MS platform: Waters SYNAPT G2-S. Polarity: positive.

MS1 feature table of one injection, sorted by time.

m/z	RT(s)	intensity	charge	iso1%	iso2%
273.1851	437	1.2e3	-	-	-
191.1436	437	1.1e3	-	-	-
283.1743	437	1.0e3	-	-	-
267.0989	442	2.0e3	-	-	-
167.0860	442	1.4e3	-	-	-
193.1011	442	1.4e3	-	-	-
368.1880	442	1.3e3	-	-	-
546.2772	442	1.2e3	-	-	-
558.2113	442	9.2e2	-	-	-
420.2203	446	2.1e3	-	-	-
803.9034	446	2.1e3	-	-	-
354.1730	446	2.1e3	-	-	-
143.0854	446	2.1e3	-	-	-
293.2264	446	2.0e3	-	-	-
352.1573	446	1.9e3	-	-	-
598.2118	446	1.8e3	-	-	-
295.2054	446	1.8e3	-	-	-
814.8960	446	1.7e3	-	-	-
500.2134	446	1.7e3	-	-	-
181.1015	446	1.7e3	-	-	-
277.5967	446	1.6e3	-	-	-
268.6022	446	1.6e3	-	-	-
818.4072	446	1.6e3	-	-	-
661.8988	446	1.6e3	-	-	-
562.1921	446	1.5e3	-	-	-
825.8868	446	1.5e3	-	-	-
366.1733	446	1.5e3	-	-	-
811.8892	446	1.4e3	-	-	-
247.1298	446	1.2e3	-	-	-
229.1586	451	1.9e3	-	-	-
628.2484	451	1.8e3	-	-	-
237.1475	451	1.7e3	-	-	-
156.0928	451	1.3e3	-	-	-
149.1326	451	1.2e3	-	-	-
580.2020	451	1.1e3	-	-	-
309.2035	451	1.1e3	-	-	-
243.1743	451	1.0e3	-	-	-
221.1536	454	1.9e3	-	-	-
355.1874	459	1.6e3	-	-	-
263.1613	459	1.6e3	-	-	-
542.2505	459	1.5e3	-	-	-
537.2819	459	1.3e3	-	-	-
404.2518	459	1.3e3	-	-	-
767.5499	459	9.8e2	-	-	-
832.5292	459	7.9e2	-	-	-
190.9336	459	6.4e2	-	-	-
464.3124	463	1.6e3	-	-	-
189.1641	463	1.2e3	-	-	-
275.1618	463	1.0e3	-	-	-
140.9938	463	8.6e2	-	-	-
807.5075	463	8.5e2	-	-	-
466.2918	467	1.4e3	-	-	-
319.1889	467	1.3e3	-	-	-
579.2668	467	1.3e3	-	-	-
141.9590	467	7.8e2	-	-	-
241.8847	467	5.9e2	-	-	-
730.5374	467	5.8e2	-	-	-
239.0886	467	5.7e2	-	-	-
429.2997	472	2.1e3	-	-	-
431.3152	472	1.9e3	-	-	-
265.1786	472	1.3e3	-	-	-
100.5102	472	9.2e2	-	-	-
387.2858	472	8.5e2	-	-	-
786.5024	475	1.7e3	1	44	-
449.3248	475	1.3e3	-	-	-
399.1767	475	1.3e3	-	-	-
395.2937	475	9.5e2	-	-	-
667.3124	475	7.0e2	-	-	-
667.2902	475	6.9e2	-	-	-
524.2961	475	6.3e2	-	-	-
747.4920	475	6.0e2	-	-	-
813.5188	480	1.3e3	-	-	-
815.5363	480	1.0e3	-	-	-
243.8841	480	1.0e3	-	-	-
143.9811	480	9.9e2	-	-	-
215.8901	484	1.4e3	-	-	-
185.1150	484	6.1e2	-	-	-
811.6091	489	1.5e3	-	-	-
659.2541	489	1.5e3	-	-	-
123.1173	489	1.4e3	-	-	-
575.1933	489	8.4e2	-	-	-
832.5892	492	1.5e3	-	-	-
107.0857	492	1.3e3	-	-	-
235.1683	492	1.1e3	-	-	-
340.2932	492	8.3e2	-	-	-
199.1810	492	7.4e2	-	-	-
171.0992	492	7.1e2	-	-	-
835.6026	492	7.1e2	-	-	-
778.5721	492	6.3e2	-	-	-
261.1116	496	1.9e3	-	-	-
401.1923	496	1.8e3	-	-	-
321.2420	496	1.7e3	-	-	-
507.2678	496	1.4e3	-	-	-
163.1487	496	1.3e3	-	-	-
109.1016	496	1.2e3	-	-	-
441.3349	496	1.2e3	-	-	-
621.3314	496	1.0e3	-	-	-
390.9935	496	9.7e2	-	-	-
597.3341	496	9.4e2	-	-	-
504.2756	496	8.8e2	-	-	-
164.0407	496	8.5e2	-	-	-
788.6684	496	8.2e2	-	-	-
623.3488	496	8.0e2	1	65	-
126.9603	501	2.0e3	-	-	-
785.5746	501	1.9e3	-	-	-
373.1975	501	1.8e3	-	-	-
259.1672	501	1.8e3	-	-	-
124.0874	501	1.5e3	-	-	-
165.9914	501	1.3e3	-	-	-
342.3089	501	1.1e3	-	-	-
245.1529	501	1.1e3	-	-	-
527.3143	501	1.0e3	-	-	-
780.5581	501	8.9e2	-	-	-
414.2708	501	7.4e2	-	-	-
772.5740	501	7.2e2	-	-	-
735.5730	501	5.8e2	-	-	-
482.2922	505	1.8e3	-	-	-
433.2512	505	1.1e3	-	-	-
121.1015	510	1.7e3	-	-	-
258.1099	514	1.9e3	-	-	-
293.2090	522	1.7e3	-	-	-
603.2935	540	2.0e3	-	-	-
806.5086	540	1.8e3	-	-	-
812.5732	553	2.0e3	-	-	-
801.6814	561	2.0e3	-	-	-
720.5853	561	1.8e3	-	-	-
653.5473	565	1.7e3	-	-	-
802.4852	570	1.9e3	-	-	-
575.5013	570	1.8e3	-	-	-
811.6666	583	1.6e3	-	-	-
171.0999	586	1.6e3	-	-	-
199.1806	586	1.4e3	-	-	-
807.5041	591	1.3e3	-	-	-
789.5191	591	1.3e3	-	-	-
784.5100	595	1.8e3	-	-	-
806.0569	595	1.1e3	-	-	-
788.5263	600	1.9e3	-	-	-
261.1096	600	1.4e3	-	-	-
796.4707	600	1.1e3	-	-	-
706.5358	603	1.1e3	-	-	-
662.4409	608	1.0e3	-	-	-
759.9654	608	1.0e3	-	-	-
704.4515	615	1.3e3	-	-	-
763.4631	615	7.5e2	-	-	-
816.6344	615	7.5e2	-	-	-
575.3879	620	1.1e3	-	-	-
829.5395	620	9.0e2	-	-	-
166.0976	620	6.1e2	-	-	-
825.5319	624	2.1e3	-	-	-
827.5859	624	1.8e3	-	-	-
832.5887	624	9.1e2	-	-	-
814.5414	629	1.1e3	-	-	-
836.5442	629	8.8e2	-	-	-
795.5718	632	9.8e2	-	-	-
109.0763	632	5.3e2	-	-	-
762.5034	637	1.2e3	-	-	-
828.5500	637	1.1e3	-	-	-
836.5330	637	9.4e2	-	-	-
122.0968	637	8.6e2	-	-	-
840.5670	637	7.2e2	-	-	-
187.1257	637	6.5e2	-	-	-
813.5420	637	5.1e2	-	-	-
796.5818	641	1.8e3	1	63	-
273.0949	641	1.0e3	-	-	-
213.1462	641	9.9e2	-	-	-
315.1766	641	5.4e2	-	-	-
641.5108	644	1.9e3	-	-	-
110.0718	644	6.4e2	-	-	-
233.0787	644	4.7e2	-	-	-
164.1184	644	4.2e2	-	-	-
642.5794	649	1.7e3	-	-	-
818.5676	649	1.4e3	-	-	-
245.0996	649	6.4e2	-	-	-
230.1439	649	6.3e2	-	-	-
520.3554	649	4.9e2	-	-	-
684.5692	652	8.0e2	-	-	-
137.1080	652	7.9e2	-	-	-
335.1255	652	6.1e2	-	-	-
806.6432	657	1.0e3	-	-	-
339.2892	661	1.2e3	-	-	-
824.5229	666	2.0e3	-	-	-
382.3155	666	1.1e3	-	-	-
762.6042	666	8.7e2	-	-	-
820.5401	669	1.6e3	-	-	-
441.2972	673	1.9e3	-	-	-
616.5628	686	1.8e3	-	-	-
844.5474	686	1.3e3	1	57	-
123.0919	686	1.3e3	-	-	-
335.1250	686	9.7e2	-	-	-
794.5197	686	8.9e2	-	-	-
841.6653	686	4.9e2	-	-	-
808.5895	686	3.1e2	-	-	-
261.1098	689	1.5e3	-	-	-
752.5209	689	1.1e3	-	-	-
257.1361	689	9.8e2	-	-	-
201.0740	689	5.9e2	-	-	-
125.0911	689	5.8e2	-	-	-
261.1315	689	5.6e2	-	-	-
772.5486	689	5.5e2	-	-	-
815.6288	689	4.4e2	-	-	-
301.1400	689	4.1e2	-	-	-
114.0915	689	3.9e2	-	-	-
808.5286	689	3.8e2	-	-	-
193.1320	689	3.6e2	-	-	-
821.5317	689	3.3e2	-	-	-
666.4917	694	1.5e3	1	34	-
796.5390	694	1.3e3	-	-	-
273.0951	694	1.2e3	-	-	-
743.5329	694	9.8e2	-	-	-
148.0870	694	9.8e2	-	-	-
817.5014	694	8.9e2	-	-	-
165.1140	694	7.6e2	-	-	-
144.0814	694	7.1e2	-	-	-
152.1187	694	7.0e2	-	-	-
823.5655	694	6.6e2	-	-	-
333.0953	694	5.8e2	-	-	-
139.0976	694	5.7e2	-	-	-
301.0757	694	5.5e2	-	-	-
791.5428	694	4.6e2	-	-	-
177.1136	694	4.2e2	-	-	-
659.3898	697	1.7e3	-	-	-
643.4154	697	1.5e3	-	-	-
139.1232	701	5.8e2	-	-	-
149.1078	701	4.7e2	-	-	-
733.5335	701	3.8e2	-	-	-
711.5183	706	1.9e3	-	-	-
763.5135	706	1.8e3	-	-	-
845.5027	706	1.3e3	-	-	-
829.5297	706	1.3e3	-	-	-
845.5382	706	5.9e2	-	-	-
836.5401	706	5.1e2	-	-	-
643.4013	706	3.8e2	-	-	-
835.5127	706	3.7e2	-	-	-
712.5939	706	3.0e2	-	-	-
705.4821	709	1.9e3	-	-	-
816.4956	709	1.3e3	-	-	-
817.4899	709	1.1e3	-	-	-
767.4633	709	9.9e2	-	-	-
824.5805	709	6.0e2	-	-	-
774.5543	709	5.7e2	-	-	-
728.5195	709	5.3e2	-	-	-
776.5186	714	1.7e3	-	-	-
793.4819	714	1.7e3	1	45	-
746.5663	714	1.1e3	-	-	-
794.5683	714	9.1e2	-	-	-
812.5149	714	7.7e2	1	67	-
824.5657	714	7.4e2	-	-	-
741.5244	714	7.0e2	-	-	-
839.5459	714	6.8e2	-	-	-
796.5522	714	6.3e2	-	-	-
771.5717	714	4.8e2	-	-	-
773.5507	714	4.6e2	-	-	-
717.5227	714	3.7e2	-	-	-
767.4751	714	3.2e2	-	-	-
201.1117	714	3.0e2	-	-	-
834.5034	714	2.9e2	-	-	-
772.5818	717	1.6e3	1	56	-
125.1076	717	1.4e3	-	-	-
111.0919	717	8.7e2	-	-	-
821.5409	717	7.6e2	-	-	-
784.5204	717	5.6e2	-	-	-
149.0826	717	5.3e2	-	-	-
118.0865	717	4.8e2	-	-	-
354.2867	717	3.4e2	-	-	-
469.3296	717	2.8e2	-	-	-
317.1209	722	1.8e3	-	-	-
836.6124	722	1.5e3	1	57	-
382.3160	722	1.1e3	1	40	-
764.5072	722	9.6e2	-	-	-
822.5565	722	7.7e2	-	-	-
109.0764	722	7.2e2	-	-	-
837.6125	722	6.4e2	-	-	-
280.0958	722	5.9e2	-	-	-
166.0980	722	5.7e2	-	-	-
815.6437	722	5.7e2	-	-	-
810.5260	722	5.2e2	-	-	-
799.5626	722	4.6e2	-	-	-
289.1249	722	4.5e2	-	-	-
139.9882	722	4.2e2	-	-	-
303.1043	722	4.0e2	-	-	-
151.1234	722	3.7e2	-	-	-
226.1582	722	3.6e2	-	-	-
194.1183	722	3.5e2	-	-	-
290.0747	722	3.4e2	-	-	-
158.0969	726	9.5e2	-	-	-
133.0640	726	5.8e2	-	-	-
773.5801	726	5.5e2	-	-	-
709.5270	726	5.1e2	-	-	-
405.1725	726	5.0e2	-	-	-
245.1367	726	4.6e2	-	-	-
716.5254	726	4.2e2	-	-	-
165.1026	726	3.9e2	-	-	-
107.0608	726	3.7e2	-	-	-
772.5891	729	9.3e2	-	-	-
163.0978	729	6.3e2	-	-	-
236.1669	729	6.1e2	-	-	-
741.5097	729	6.0e2	-	-	-
750.5013	729	5.5e2	-	-	-
785.4872	729	5.4e2	-	-	-
176.1182	729	4.6e2	-	-	-
814.6187	729	4.4e2	-	-	-
331.2072	729	3.9e2	-	-	-
187.1264	734	6.7e2	-	-	-
230.1418	734	6.1e2	-	-	-
773.5187	734	4.9e2	-	-	-
377.1212	734	4.7e2	-	-	-
218.1085	734	4.0e2	-	-	-
180.1139	734	3.9e2	-	-	-
187.0964	734	3.5e2	-	-	-
755.5386	737	1.9e3	-	-	-
215.1256	737	1.8e3	-	-	-
174.1281	737	1.2e3	-	-	-
138.1031	737	1.0e3	-	-	-
365.1351	737	9.9e2	-	-	-
669.5402	737	6.9e2	-	-	-
769.5528	737	5.8e2	-	-	-
695.5675	737	5.2e2	-	-	-
227.1251	737	4.8e2	-	-	-
783.5530	737	4.5e2	-	-	-
172.1525	737	3.3e2	-	-	-
161.1079	737	3.1e2	-	-	-
213.1103	742	9.1e2	-	-	-
792.4887	742	7.7e2	1	76	-
150.1028	742	7.2e2	-	-	-
773.5039	742	6.9e2	-	-	-
820.5750	742	6.8e2	-	-	-
311.2555	742	6.5e2	-	-	-
243.1209	742	5.8e2	-	-	-
819.5607	742	5.0e2	-	-	-
599.5020	742	3.5e2	-	-	-
164.1434	742	2.7e2	-	-	-
125.0826	746	2.0e3	-	-	-
173.0789	746	1.8e3	-	-	-
695.5742	746	1.2e3	1	54	-
711.5440	746	1.1e3	1	68	-
185.1151	746	9.9e2	-	-	-
213.1464	746	8.0e2	-	-	-
175.1480	746	6.2e2	-	-	-
110.0716	746	5.6e2	-	-	-
282.2217	746	5.3e2	-	-	-
173.1325	746	5.2e2	-	-	-
133.1017	746	4.6e2	-	-	-
187.1493	746	4.4e2	-	-	-
191.1291	746	4.1e2	-	-	-
239.0894	746	3.4e2	-	-	-
337.1013	746	2.8e2	-	-	-
152.0822	746	2.7e2	-	-	-
179.0641	750	1.8e3	-	-	-
840.5542	750	1.1e3	-	-	-
137.1078	750	1.1e3	-	-	-
784.4866	750	9.6e2	-	-	-
162.1031	750	8.2e2	-	-	-
233.0782	750	7.4e2	-	-	-
245.1002	750	7.2e2	-	-	-
789.5196	750	6.3e2	-	-	-
130.0655	750	5.8e2	-	-	-
236.1697	750	5.5e2	-	-	-
271.1882	750	5.4e2	-	-	-
125.0711	750	5.3e2	-	-	-
136.0872	750	5.1e2	-	-	-
780.5063	750	4.4e2	-	-	-
421.2318	750	4.1e2	-	-	-
150.1281	750	4.0e2	-	-	-
717.5098	750	4.0e2	-	-	-
799.5737	750	3.0e2	-	-	-
190.1091	750	3.0e2	-	-	-
743.4621	754	1.8e3	1	40	-
827.5446	754	1.4e3	-	-	-
793.5602	754	1.3e3	-	-	-
819.5774	754	7.1e2	-	-	-
759.4355	754	6.8e2	-	-	-
824.5666	754	6.6e2	-	-	-
770.5528	754	6.2e2	-	-	-
817.6028	754	3.5e2	-	-	-
155.1544	754	3.2e2	-	-	-
759.5570	757	1.9e3	-	-	-
817.0517	757	1.1e3	1	74	-
807.5110	757	1.0e3	2	87	-
816.0374	757	9.6e2	-	-	-
704.5203	757	7.7e2	-	-	-
832.5154	757	3.5e2	-	-	-
754.5228	762	5.7e2	-	-	-
807.7133	762	5.5e2	3	101	-
807.9522	762	5.5e2	3	74	-
807.8531	766	6.6e2	-	-	-
818.5794	766	5.5e2	-	-	-
806.7165	766	5.4e2	2	71	-
807.6888	766	5.0e2	2	83	-
201.1633	766	4.9e2	-	-	-
807.9223	766	4.7e2	2	110	-
806.7673	766	3.7e2	2	158	-
267.2103	766	2.8e2	-	-	-
808.8833	766	2.3e2	-	-	-
524.4572	770	1.2e3	-	-	-
213.1645	770	9.2e2	-	-	-
199.1493	770	8.3e2	-	-	-
119.0858	770	4.0e2	-	-	-
809.1262	770	3.4e2	-	-	-
806.8953	770	3.4e2	2	89	-
809.0888	770	3.0e2	-	-	-
